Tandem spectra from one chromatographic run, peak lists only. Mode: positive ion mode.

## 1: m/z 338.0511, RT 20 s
71.0344:180 73.0309:45 88.0590:193 90.0566:36 105.0851:34 177.0329:939 179.0303:999 230.0330:36 232.0288:54 283.0323:35 285.0292:137

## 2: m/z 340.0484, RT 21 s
71.0385:141 73.0354:69 88.0648:129 90.0618:66 177.0438:321 179.0403:999 181.0372:344 232.0430:39 234.0422:36 285.0466:53 287.0434:101

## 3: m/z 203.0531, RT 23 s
96.9213:56 104.9927:54 120.9662:999 203.0518:199

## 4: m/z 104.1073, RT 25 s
58.0668:246 59.0737:12 60.0835:284 104.1097:999

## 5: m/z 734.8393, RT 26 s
112.8955:195 136.9382:151 218.9421:193 234.9189:148 276.9054:217 292.8786:885 316.9219:358 332.8930:127 374.8783:151 440.9270:138 456.8846:542 472.8463:129 472.8669:142 554.8619:748 570.8543:157 636.8397:221 636.8657:500 734.8409:999

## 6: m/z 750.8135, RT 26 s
112.8945:102 136.9403:134 218.9452:106 276.9003:131 292.8769:541 300.9406:118 308.8521:164 316.9203:245 332.8949:149 456.8809:151 472.8538:509 488.8302:163 496.8961:113 554.8604:408 570.8334:542 594.8911:101 652.8420:400 750.8120:999

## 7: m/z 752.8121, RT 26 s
136.9388:144 234.9172:177 278.9015:129 292.8745:371 294.8749:906 310.8439:195 318.9139:189 334.8989:176 392.9074:143 458.8783:269 474.8502:699 480.9332:211 556.8518:171 556.8885:171 572.8307:999 596.8846:189 654.8278:414 752.8092:903

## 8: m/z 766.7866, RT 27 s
112.8972:145 234.9155:284 292.8736:883 308.8505:381 316.9102:166 316.9240:378 332.8873:165 390.8604:125 472.8562:434 472.8723:129 488.8316:677 496.9097:248 528.8358:102 570.8345:999 586.7884:180 586.8130:492 668.8077:535 766.7884:893

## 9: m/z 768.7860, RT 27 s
114.8931:119 136.9426:215 218.9461:203 234.9196:158 292.8777:222 294.8729:423 310.8493:264 316.9163:234 332.8987:125 392.9026:286 474.8546:424 490.8245:275 572.8334:697 588.8029:524 610.7775:127 670.8218:619 719.4076:276 768.7858:999

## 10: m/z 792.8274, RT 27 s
218.9420:240 234.9203:192 316.9199:572 318.9192:395 332.8960:301 334.8930:373 414.8976:240 416.8933:384 432.8733:162 496.9032:423 498.8820:194 498.9034:299 514.8750:588 596.8759:559 612.8503:558 694.8562:306 732.7760:205 792.8302:999

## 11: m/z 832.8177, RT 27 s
234.9200:202 276.9087:142 292.8758:526 300.9506:112 316.9193:115 332.8948:185 398.9154:184 456.8849:273 472.8523:320 480.9351:243 538.8742:252 554.8542:496 570.8416:179 578.9060:95 594.8857:125 652.8344:105 734.8466:641 832.8135:999

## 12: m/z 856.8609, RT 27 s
136.9409:95 218.9419:184 234.9200:99 300.9480:314 316.9216:533 332.8986:144 398.9244:322 414.8992:129 464.9491:129 480.9275:565 496.8982:369 562.9351:282 578.9109:671 594.8791:252 660.9057:260 676.8771:461 758.8829:382 856.8609:999

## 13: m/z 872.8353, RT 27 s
218.9411:163 234.9175:243 300.9451:153 316.9211:652 332.8977:199 398.9228:270 414.8954:248 480.9328:231 496.9023:653 512.8796:295 578.8846:104 578.9109:298 594.8809:661 610.8570:204 676.8790:362 692.8537:316 774.8701:658 872.8451:999

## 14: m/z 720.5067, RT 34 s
101.0958:19 133.0887:15 147.1001:13 191.1277:24 203.1577:14 249.1825:29 334.2721:21 415.2097:29 425.1340:75 426.1393:58 432.2414:20 453.1664:184 454.1694:217 455.1608:33 456.1720:38 539.3863:13 703.4902:23 720.5070:999

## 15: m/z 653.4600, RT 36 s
119.0825:124 133.0808:64 220.1712:110 237.0797:100 415.1974:255 415.2263:57 416.2133:227 425.1495:230 432.2402:58 433.2389:68 434.4143:77 437.1961:999 437.2302:58 453.1690:645 454.1552:59 455.1678:218 644.9458:106 653.4626:943

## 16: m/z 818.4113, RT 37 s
119.0855:106 281.1391:47 387.1803:220 404.2059:110 415.2115:999 432.2379:457 818.4055:163

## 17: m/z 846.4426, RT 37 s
119.0857:128 135.0804:46 281.1388:103 415.2105:999 432.2371:399 846.4411:142

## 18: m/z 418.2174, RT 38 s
69.0407:39 91.0527:27 107.0869:32 117.0655:51 119.0847:635 120.0905:537 121.0653:48 121.0915:199 122.0949:59 134.0700:22 135.0795:127 267.1116:20 281.1387:31 383.3212:55 401.1988:160 418.2219:999

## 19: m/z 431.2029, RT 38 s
105.0715:88 116.9673:37 119.0893:150 133.0656:999 135.0806:80 147.0649:104 173.1292:91 195.0380:36 216.1212:51 217.1250:102 237.0800:53 279.1143:86 281.1458:87 297.1352:498 396.1979:69 414.2014:315 415.2162:444 431.2002:473

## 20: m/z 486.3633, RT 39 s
57.0701:25 89.0655:43 100.1143:20 131.1083:23 133.0901:112 135.0838:31 145.1245:47 159.1363:122 177.1091:35 191.1306:55 397.3140:26 415.3279:40 433.3297:27 441.1996:55 469.3363:494 486.3667:999

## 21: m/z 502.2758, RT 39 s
69.0377:8 88.0763:151 119.0848:65 215.1688:15 263.2082:5 415.1925:41 415.2144:126 467.3725:7 485.2410:15 502.2786:999

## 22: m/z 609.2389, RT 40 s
116.9675:85 195.0355:999 609.2371:348

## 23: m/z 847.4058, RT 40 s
119.0857:158 120.0888:41 135.0803:46 281.1380:87 282.1409:40 415.2106:999 416.2153:947 432.2378:407 433.2419:401

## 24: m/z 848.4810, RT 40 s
119.0858:158 120.0890:59 135.0806:42 281.1388:58 282.1412:48 415.2115:666 416.2158:999 417.2184:617 432.2379:296 433.2416:452 434.2443:298

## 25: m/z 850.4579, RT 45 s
119.0852:158 120.0895:85 135.0797:50 282.1413:50 415.2084:311 416.2125:718 417.2159:999 418.2196:664 419.2189:279 432.2412:140 433.2404:313 434.2451:364 435.2475:321 436.2451:109 437.1947:165 438.1946:116 833.5754:85 850.4486:402

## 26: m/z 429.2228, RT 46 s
107.0839:49 119.0848:419 133.0656:27 133.1022:539 135.0766:83 281.1390:20 309.1760:42 313.1168:126 327.1892:43 369.1784:125 383.3333:128 429.2276:999

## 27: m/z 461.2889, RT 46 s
119.0856:506 120.0891:245 135.0806:145 136.0837:69 281.1386:66 282.1419:83 415.2128:100 416.2151:999 444.2102:37

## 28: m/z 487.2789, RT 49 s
59.0621:286 119.0860:33 487.2808:999

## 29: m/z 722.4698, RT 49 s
263.2003:999 308.2582:750 415.2116:59 432.2294:49 453.1672:71

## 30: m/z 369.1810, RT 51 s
83.0508:114 175.0150:64 227.0483:52 257.0604:105 313.1201:999 369.1852:543

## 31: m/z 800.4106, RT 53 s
119.0864:112 135.0785:37 281.1371:84 313.1208:176 369.1820:590 386.2089:284 415.2103:999 432.2408:286 800.4098:171

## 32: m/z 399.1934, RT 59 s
83.0506:60 119.0858:156 175.0108:47 199.0741:42 227.0427:133 235.1474:52 256.9615:53 279.1245:31 283.1084:69 287.0662:181 338.9625:82 338.9759:54 339.2230:40 343.1290:999 399.1941:612

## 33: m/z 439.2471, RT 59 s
59.0664:62 119.0836:999 133.0673:94 240.1523:126 256.8831:130 261.1094:460 359.0168:154 379.1839:211 403.3216:163 422.3363:111

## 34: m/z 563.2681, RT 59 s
59.0611:130 59.0726:20 195.0362:82 503.1206:41 503.2922:31 521.3120:10 563.2704:999

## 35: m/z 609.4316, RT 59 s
116.9670:53 134.9767:30 147.0981:32 159.1372:39 177.1138:49 195.0349:989 285.7287:31 471.1299:33 493.1049:62 493.1411:62 549.2603:32 600.9269:47 600.9477:61 609.4351:999

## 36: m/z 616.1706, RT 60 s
133.0841:19 147.1010:9 173.1476:10 177.1128:20 230.2467:19 231.2436:23 249.1730:9 422.1601:7 459.2617:7 459.2806:24 498.1407:10 498.1687:12 557.1622:156 581.2971:11 599.4310:51 599.4521:13 607.9324:18 616.1784:999

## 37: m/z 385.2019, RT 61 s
59.0622:33 105.0686:34 107.0874:35 133.0640:999 235.1297:68 251.1248:402 265.1507:77 368.2905:48 385.2066:109

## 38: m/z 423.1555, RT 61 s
85.0304:11 195.0355:12 293.0415:30 294.0331:25 349.0974:71 350.0981:148 388.3029:6 405.1500:23 405.3233:12 406.1642:166 406.2885:6 423.1561:999

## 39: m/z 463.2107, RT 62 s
59.0630:390 83.0515:51 195.0364:31 227.0225:25 422.1853:92 433.1753:70 433.1967:93 445.3274:95 463.2135:999

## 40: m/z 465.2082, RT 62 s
59.0631:575 349.0950:399 401.3411:999 424.1754:147

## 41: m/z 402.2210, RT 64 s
133.0650:999 235.1314:81 251.1270:600 367.1864:33 385.2022:170

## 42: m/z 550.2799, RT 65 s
105.0713:108 119.0472:56 129.0536:26 265.1118:53 385.1636:62 393.0815:35 477.1442:26 477.1754:96 490.1683:26 494.2032:29 505.2154:251 533.1505:34 533.2385:28 533.2642:69 533.3575:21 533.3925:21 541.8950:42 550.2792:999

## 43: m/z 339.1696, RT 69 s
98.9758:496 116.9847:26 128.0617:138 158.9939:541 159.0051:92 159.0338:185 219.0072:108 219.0176:253 219.0524:126 227.0415:110 227.0486:342 256.9594:352 278.9591:245 279.0834:122 283.1078:604 321.2016:175 339.1743:999

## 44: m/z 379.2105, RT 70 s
100.1108:265 101.1133:100 214.9500:412 216.9531:73 256.9660:106 258.9539:53 258.9653:107 276.9773:55 280.0954:83 318.9947:118 326.2315:999 337.0259:243 362.2476:63 362.2574:432 379.2054:516

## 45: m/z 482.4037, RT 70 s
86.1003:34 124.9987:104 177.1145:73 184.0717:999 227.2021:41 279.2296:30 283.1798:196 401.3255:36 401.3382:36 411.3175:74 419.3741:50 429.0917:76 429.3263:74 429.3470:67 447.3432:245 447.3647:62 465.3521:85 465.3676:239

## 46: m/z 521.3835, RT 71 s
89.0553:35 125.0036:134 184.0735:999 185.0741:318 191.1222:51 195.0345:141 448.1821:156 503.3281:248 504.2258:629

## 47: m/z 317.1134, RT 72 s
98.9784:37 111.1135:14 136.9315:5 171.1702:11 196.9144:9 196.9484:6 214.9486:13 246.2225:10 256.9597:139 257.0071:49 264.2275:57 274.9787:55 282.2464:131 282.2735:22 300.2223:23 300.2607:146 317.1149:999

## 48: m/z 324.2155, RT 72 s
57.0717:43 115.0779:61 149.0229:999 160.1136:48 201.0483:180 205.0884:344 223.0972:43 265.1318:31 279.0881:263 279.1576:866 279.1853:48 289.2078:49 307.1900:100 307.2394:117 324.2143:960

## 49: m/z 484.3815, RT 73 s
89.0614:55 133.0862:71 245.1918:46 263.2339:76 279.2332:74 290.2715:76 319.2675:44 327.2034:98 389.3399:73 403.3575:163 413.3364:180 421.3686:198 431.3522:245 449.3614:299 467.3140:75 467.3336:94 467.3674:704 484.3840:999

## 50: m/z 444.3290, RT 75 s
119.0838:57 120.0895:96 121.0645:132 133.0860:148 165.0915:61 209.1106:127 233.1847:155 277.2161:90 315.1794:845 315.2003:118 391.3209:80 399.2133:279 399.2423:135 403.2040:136 427.2219:503 427.3032:999 427.3209:136 427.3413:223

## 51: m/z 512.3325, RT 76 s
86.0939:16 101.0600:29 104.1094:75 133.0974:20 184.0720:191 217.1116:25 301.2538:20 318.3023:20 327.2036:31 405.3493:23 431.4048:24 441.3676:78 452.1817:12 459.3744:97 477.3900:178 494.3296:101 495.3789:51 512.3297:999

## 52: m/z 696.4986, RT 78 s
116.9637:45 133.0654:24 159.1426:46 189.1619:57 195.0333:108 196.0434:15 249.1069:33 253.0882:176 397.1994:109 501.2968:35 502.3104:111 544.3341:49 566.3267:25 636.1558:26 636.2057:53 636.2769:53 679.3678:54 696.4971:999

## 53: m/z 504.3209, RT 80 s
86.1000:61 89.0591:37 104.1081:173 135.0201:31 146.9782:48 281.2560:44 297.1258:91 299.2607:262 319.1186:47 375.1686:102 407.3406:53 445.2292:999 487.2040:415

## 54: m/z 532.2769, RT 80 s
86.0980:25 104.1088:36 218.1594:13 221.1505:13 435.3518:9 473.2029:211 473.2175:29 487.1921:20 497.3563:20 502.3274:30 515.3768:10 532.2803:999

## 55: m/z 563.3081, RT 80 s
59.0629:33 104.1070:62 184.0741:10 343.1960:14 369.1955:89 479.1960:51 481.2001:51 502.2736:104 502.3416:87 503.2942:35 526.3391:133 547.2125:36 563.3090:999

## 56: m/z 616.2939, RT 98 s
104.1107:84 203.0082:52 262.0816:36 304.0082:50 453.1696:127 459.2510:330 475.2145:74 475.2303:123 482.7444:58 513.1849:211 513.2003:83 518.3171:937 534.2963:999 556.2535:171 556.2733:37 557.1564:75 574.2720:40 599.4217:39

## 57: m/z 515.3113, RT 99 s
104.1079:101 162.9454:24 184.0717:15 240.1011:12 313.2721:47 316.9462:22 329.2165:11 359.1817:14 419.2586:16 431.1935:46 475.2126:17 476.7879:16 478.2495:19 478.2686:15 478.3282:103 485.7756:78 496.3347:27 515.3127:999

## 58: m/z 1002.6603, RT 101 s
184.0721:11 459.2491:19 478.3302:21 496.3381:136 518.3192:95 534.2896:15 754.9847:20 991.6702:354 992.6759:14 1002.6552:999

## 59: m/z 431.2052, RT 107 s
95.0254:15 116.9675:25 140.9872:28 149.0373:7 161.0702:12 161.0975:16 195.0350:67 225.0446:84 225.0649:30 233.1031:6 237.0826:126 289.1692:6 337.1926:17 349.2245:8 371.1926:5 414.2335:8 431.2100:999

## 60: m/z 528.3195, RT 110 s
104.1069:64 161.0174:16 162.9468:12 184.0714:15 313.2868:13 339.2890:52 387.2814:14 457.2097:30 469.2879:185 475.2188:24 478.2600:14 478.3292:55 496.3354:14 498.7795:26 504.2758:12 504.3361:21 504.3621:19 528.3231:999

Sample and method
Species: Homo sapiens
Study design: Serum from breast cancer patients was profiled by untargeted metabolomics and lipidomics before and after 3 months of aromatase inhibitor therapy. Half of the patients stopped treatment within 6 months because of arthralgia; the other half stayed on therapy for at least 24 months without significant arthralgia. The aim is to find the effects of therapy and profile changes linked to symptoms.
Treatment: aromatase inhibitor therapy
Method: positive mode
Clinical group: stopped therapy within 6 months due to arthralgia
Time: 3 months
Material: serum
Dataset: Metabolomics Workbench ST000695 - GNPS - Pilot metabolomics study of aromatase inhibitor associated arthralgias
